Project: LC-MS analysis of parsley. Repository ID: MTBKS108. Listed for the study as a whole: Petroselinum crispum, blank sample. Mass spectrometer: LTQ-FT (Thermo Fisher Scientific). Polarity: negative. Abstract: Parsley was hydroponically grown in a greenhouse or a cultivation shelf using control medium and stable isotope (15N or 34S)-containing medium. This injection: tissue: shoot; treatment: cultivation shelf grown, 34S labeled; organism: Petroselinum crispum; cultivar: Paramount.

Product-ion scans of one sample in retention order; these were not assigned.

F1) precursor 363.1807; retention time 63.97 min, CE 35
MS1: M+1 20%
301.2463; 100 / 345.2646; 54

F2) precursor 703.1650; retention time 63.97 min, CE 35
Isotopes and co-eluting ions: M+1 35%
451.2550; 7 / 659.2216; 100

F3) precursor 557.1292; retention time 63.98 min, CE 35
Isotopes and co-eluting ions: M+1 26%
513.1120; 7 / 514.2027; 100

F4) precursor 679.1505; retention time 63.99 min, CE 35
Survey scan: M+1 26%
635.2441; 100

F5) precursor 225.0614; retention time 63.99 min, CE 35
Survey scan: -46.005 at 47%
154.8576; 5 / 179.0312; 84 / 181.2290; 5 / 207.0739; 100

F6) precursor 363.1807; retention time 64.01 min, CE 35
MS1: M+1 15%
301.2471; 100 / 345.2063; 60

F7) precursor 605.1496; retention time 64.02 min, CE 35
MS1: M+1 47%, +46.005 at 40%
269.0751; 100 / 311.1838; 8 / 443.1033; 5 / 473.2548; 34 / 545.3188; 37 / 563.2375; 73

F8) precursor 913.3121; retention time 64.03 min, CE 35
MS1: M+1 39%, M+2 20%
314.2392; 4 / 350.8874; 7 / 460.5280; 21 / 483.3832; 7 / 508.7902; 6 / 563.2375; 12 / 572.4045; 8 / 582.5896; 11 / 605.3627; 5 / 614.1750; 9 / 710.4730; 12 / 717.2242; 8 / 726.1073; 8 / 733.7098; 19 / 737.2468; 30 / 740.9208; 6 / 788.0687; 20 / 797.5159; 81 / 798.5291; 61 / 808.6226; 8 / 825.3654; 6 / 826.3593; 20 / 833.7350; 15 / 835.6663; 9 / 842.3745; 18 / 851.5411; 45 / 853.2108; 24 / 859.5931; 25 / 865.4935; 9 / 868.8854; 66 / 869.5423; 100 / 895.0564; 56 / 898.3273; 10

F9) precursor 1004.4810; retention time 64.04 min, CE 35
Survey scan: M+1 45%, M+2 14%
291.0981; 8 / 308.0850; 100 / 309.1029; 61 / 310.0948; 28 / 364.4360; 16 / 585.5073; 22 / 639.1260; 22 / 745.2439; 5 / 780.0554; 25 / 825.7651; 9 / 840.0095; 5 / 871.9392; 10 / 882.3168; 13 / 917.4708; 15 / 918.3878; 13 / 924.9901; 42 / 960.1504; 34 / 962.2772; 12 / 988.4360; 59 / 989.0380; 20 / 989.7957; 11

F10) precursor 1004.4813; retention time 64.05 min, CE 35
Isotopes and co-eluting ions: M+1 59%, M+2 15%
290.0353; 6 / 308.1336; 100 / 942.8361; 6 / 986.3961; 15

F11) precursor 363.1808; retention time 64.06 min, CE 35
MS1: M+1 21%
301.2328; 100 / 319.2865; 4 / 345.1981; 61

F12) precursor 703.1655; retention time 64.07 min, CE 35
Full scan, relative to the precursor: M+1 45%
451.2021; 6 / 659.1863; 100

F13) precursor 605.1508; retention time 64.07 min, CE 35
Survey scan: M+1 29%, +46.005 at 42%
269.0979; 100 / 311.1038; 5 / 473.3004; 31 / 545.2891; 31 / 563.3239; 60

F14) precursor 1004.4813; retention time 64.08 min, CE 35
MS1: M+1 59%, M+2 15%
290.2106; 9 / 291.2575; 13 / 308.1993; 100 / 309.1492; 46 / 513.1168; 17 / 666.0339; 14 / 677.5147; 6 / 683.1607; 4 / 710.2354; 11 / 721.5328; 17 / 797.4509; 22 / 808.0417; 8 / 857.2070; 14 / 932.6545; 7 / 943.3456; 18 / 962.4265; 6 / 966.3540; 5 / 974.3070; 7 / 974.9189; 6 / 988.2837; 76 / 989.8674; 5

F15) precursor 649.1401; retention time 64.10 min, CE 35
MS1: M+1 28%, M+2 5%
605.2525; 100 / 630.3282; 5 / 631.3406; 5

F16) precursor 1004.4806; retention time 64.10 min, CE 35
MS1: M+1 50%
306.0660; 6 / 308.1413; 100 / 985.8591; 14 / 986.5938; 17

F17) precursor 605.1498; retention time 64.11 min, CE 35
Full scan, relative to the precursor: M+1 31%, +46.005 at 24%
269.0759; 100 / 311.0007; 7 / 443.2169; 6 / 473.2768; 34 / 545.2991; 38 / 563.2427; 78

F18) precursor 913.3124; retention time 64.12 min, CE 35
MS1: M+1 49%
308.1158; 4 / 361.3167; 14 / 397.2085; 13 / 409.2006; 5 / 460.3503; 10 / 473.0708; 8 / 563.2311; 16 / 585.5678; 6 / 587.0590; 21 / 605.2774; 9 / 650.4885; 14 / 656.1844; 13 / 660.4485; 9 / 690.4167; 5 / 731.3861; 5 / 755.7175; 10 / 797.3163; 52 / 822.9368; 10 / 833.4572; 6 / 850.2821; 30 / 859.4879; 21 / 869.3574; 100 / 877.7866; 5 / 894.3780; 29 / 895.8231; 20

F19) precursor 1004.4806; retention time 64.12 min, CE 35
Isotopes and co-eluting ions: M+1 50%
290.0689; 7 / 308.1465; 100 / 309.1191; 14 / 537.1450; 4 / 708.2234; 7 / 797.3557; 13 / 872.3271; 15 / 876.4069; 5 / 918.3627; 8 / 928.1395; 4 / 962.1379; 10 / 962.7858; 9 / 969.9156; 4 / 987.4572; 27 / 988.3755; 38

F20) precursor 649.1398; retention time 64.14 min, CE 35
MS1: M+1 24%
605.3205; 100 / 630.5316; 6

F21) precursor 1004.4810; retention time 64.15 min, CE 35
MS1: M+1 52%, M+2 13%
308.1890; 100 / 454.2794; 4 / 485.5165; 4 / 607.7575; 4 / 798.2690; 5 / 888.7396; 7 / 908.8187; 4 / 942.5802; 14 / 986.3879; 14

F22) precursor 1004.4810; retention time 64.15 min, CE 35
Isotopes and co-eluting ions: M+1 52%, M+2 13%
308.1516; 100 / 309.0939; 7 / 917.3610; 20 / 930.6097; 7 / 942.5428; 7 / 943.6414; 16 / 961.4635; 8 / 965.9492; 4 / 986.0945; 17 / 986.9465; 12

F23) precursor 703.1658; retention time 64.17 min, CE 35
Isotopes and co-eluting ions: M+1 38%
451.3134; 4 / 659.0518; 39 / 660.1157; 100 / 685.4215; 5

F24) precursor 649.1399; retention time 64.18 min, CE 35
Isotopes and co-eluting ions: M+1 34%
602.3383; 4 / 605.2533; 100 / 631.5283; 5

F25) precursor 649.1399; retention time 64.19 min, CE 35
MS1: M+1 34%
472.6649; 4 / 477.4166; 4 / 591.4022; 5 / 604.2308; 10 / 605.2248; 7 / 606.3882; 100 / 607.6074; 6 / 630.9216; 6 / 631.5630; 5

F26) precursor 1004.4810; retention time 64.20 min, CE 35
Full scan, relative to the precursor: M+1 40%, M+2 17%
290.2111; 7 / 308.1423; 100 / 309.0655; 8 / 469.3075; 6 / 605.2593; 6 / 666.5129; 8 / 829.9335; 7 / 902.9307; 4 / 915.2238; 7 / 942.4640; 9 / 945.8120; 6 / 961.3107; 7 / 961.9646; 9 / 979.7599; 6 / 986.1736; 20 / 986.9310; 15

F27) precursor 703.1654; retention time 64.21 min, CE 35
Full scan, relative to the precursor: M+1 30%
618.2687; 7 / 659.2302; 24 / 660.2473; 100 / 685.5439; 5

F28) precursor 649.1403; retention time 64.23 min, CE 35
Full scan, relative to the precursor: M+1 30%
438.4368; 5 / 502.2098; 5 / 516.2578; 5 / 604.3066; 6 / 605.2205; 7 / 606.3128; 100 / 631.6127; 10

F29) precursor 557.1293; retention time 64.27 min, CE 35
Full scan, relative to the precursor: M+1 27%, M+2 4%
513.2735; 100

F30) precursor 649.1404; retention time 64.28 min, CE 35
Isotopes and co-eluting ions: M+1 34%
525.0812; 4 / 530.4920; 4 / 564.5181; 9 / 566.2329; 4 / 576.3586; 4 / 587.4097; 8 / 595.3360; 7 / 604.1464; 12 / 605.6805; 7 / 606.3079; 100 / 612.4927; 9 / 613.8758; 9 / 632.3102; 8

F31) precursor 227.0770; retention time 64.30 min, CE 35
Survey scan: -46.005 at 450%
180.9988; 100 / 183.1839; 9 / 209.1026; 21

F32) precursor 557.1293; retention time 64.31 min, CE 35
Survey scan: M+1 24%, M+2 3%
349.1638; 4 / 513.2401; 100

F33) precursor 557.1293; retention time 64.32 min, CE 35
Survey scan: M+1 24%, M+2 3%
514.1601; 100

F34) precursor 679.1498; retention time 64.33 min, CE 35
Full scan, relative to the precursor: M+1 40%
635.2221; 100 / 660.4669; 5

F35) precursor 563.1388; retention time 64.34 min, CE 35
269.0851; 100 / 431.1592; 19

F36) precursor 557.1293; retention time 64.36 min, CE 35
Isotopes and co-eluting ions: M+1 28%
513.2574; 100

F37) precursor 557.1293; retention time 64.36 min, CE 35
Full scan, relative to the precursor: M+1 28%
472.2816; 5 / 513.2231; 13 / 514.1678; 100

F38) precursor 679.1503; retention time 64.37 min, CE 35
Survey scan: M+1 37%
635.2127; 100 / 661.4058; 4

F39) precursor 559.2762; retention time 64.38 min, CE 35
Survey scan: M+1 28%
164.9749; 4 / 228.9308; 7 / 323.2190; 25 / 330.9399; 5 / 337.3538; 5 / 351.2481; 5 / 411.2010; 22 / 416.1170; 9 / 431.2711; 7 / 473.1531; 5 / 513.2363; 95 / 515.0477; 100 / 529.5209; 8 / 541.1873; 29

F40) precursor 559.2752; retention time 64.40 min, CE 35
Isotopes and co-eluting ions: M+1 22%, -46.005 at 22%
305.2573; 7 / 350.8662; 7 / 359.2901; 4 / 371.1830; 6 / 397.4369; 6 / 473.4935; 4 / 485.5418; 7 / 498.9732; 5 / 513.2967; 68 / 514.5599; 10 / 515.2718; 100 / 541.4395; 23 / 542.5590; 4
